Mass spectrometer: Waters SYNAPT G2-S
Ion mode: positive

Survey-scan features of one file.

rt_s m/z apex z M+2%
255 209.116 6.1e2 - -
255 617.230 6.0e2 - -
255 223.060 5.3e2 - -
255 196.082 5.2e2 - -
255 417.117 4.6e2 - -
255 389.121 4.4e2 - -
255 126.055 4.1e2 - -
256 334.113 4.8e2 - -
256 141.102 4.5e2 - -
257 157.060 1.3e3 - -
257 536.164 4.6e2 - -
257 316.102 4.1e2 - -
260 611.188 6.2e2 - -
260 687.202 5.1e2 - -
260 285.076 4.8e2 1 -
261 179.005 1.9e3 - -
261 111.055 8.6e2 - -
261 332.133 8.3e2 - -
261 802.243 5.3e2 - -
261 175.122 4.6e2 - -
261 388.394 4.1e2 - -
261 279.093 3.8e2 - -
262 225.123 7.7e2 - -
263 120.102 6.5e2 - -
263 181.097 5.4e2 - -
263 152.071 5.3e2 - -
264 274.118 1.3e3 - -
264 133.076 1.1e3 - -
264 159.112 5.8e2 - -
265 168.149 1.2e3 - -
265 218.138 1.0e3 - -
265 459.473 8.3e2 - -
265 220.144 8.0e2 - -
265 698.216 5.0e2 - -
265 180.138 4.4e2 - -
265 165.102 4.2e2 - -
265 846.255 4.2e2 - -
265 772.232 4.2e2 1 -
265 699.212 3.8e2 - -
266 325.052 1.7e3 1 -
266 240.268 1.4e3 - -
266 211.107 1.3e3 - -
266 208.169 5.4e2 - -
267 268.299 1.3e3 - -
267 515.536 1.1e3 - -
267 341.026 6.6e2 - -
268 834.243 5.5e2 - -
268 170.092 4.7e2 - -
268 761.214 4.0e2 1 -
269 444.160 1.2e3 - -
269 124.111 9.7e2 - -
269 149.021 7.0e2 - -
269 363.009 6.4e2 - -
269 128.043 6.4e2 - -
269 183.112 5.7e2 - -
270 428.187 1.3e3 - -
270 685.201 1.0e3 - -
270 686.198 8.7e2 - -
270 832.234 8.1e2 - -
270 166.097 6.4e2 - -
270 550.625 5.7e2 1 -
270 182.080 3.8e2 - -
271 239.139 1.3e3 1 -
271 760.216 9.5e2 1 20
271 832.242 8.0e2 - -
271 245.150 5.4e2 - -
271 287.159 4.7e2 - -
272 467.163 6.6e2 - -
272 483.136 6.4e2 1 -
272 108.011 4.3e2 - -
274 486.502 1.5e3 - -
274 260.149 7.9e2 - -
274 833.235 6.6e2 - -
274 834.235 5.7e2 - -
274 615.399 4.6e2 - -
275 174.112 1.3e3 - -
275 186.112 1.3e3 - -
275 284.330 1.1e3 - -
275 833.244 5.4e2 - -
275 234.084 4.0e2 - -
275 319.199 4.0e2 - -
275 687.200 4.0e2 - -
276 305.302 1.3e3 - -
276 116.047 1.2e3 - -
276 759.220 1.0e3 1 -
276 124.087 9.4e2 - -
276 197.128 5.1e2 - -
276 309.139 4.8e2 - -
276 213.105 4.7e2 - -
276 120.045 4.4e2 - -
276 610.183 4.3e2 - -
277 204.122 1.9e3 1 -
277 241.154 1.0e3 - -
277 216.170 5.7e2 - -
277 262.165 5.6e2 - -
277 136.039 4.1e2 - -
278 209.128 1.7e3 - -
278 444.162 1.4e3 1 -
278 225.123 1.1e3 - -
278 116.107 8.2e2 - -
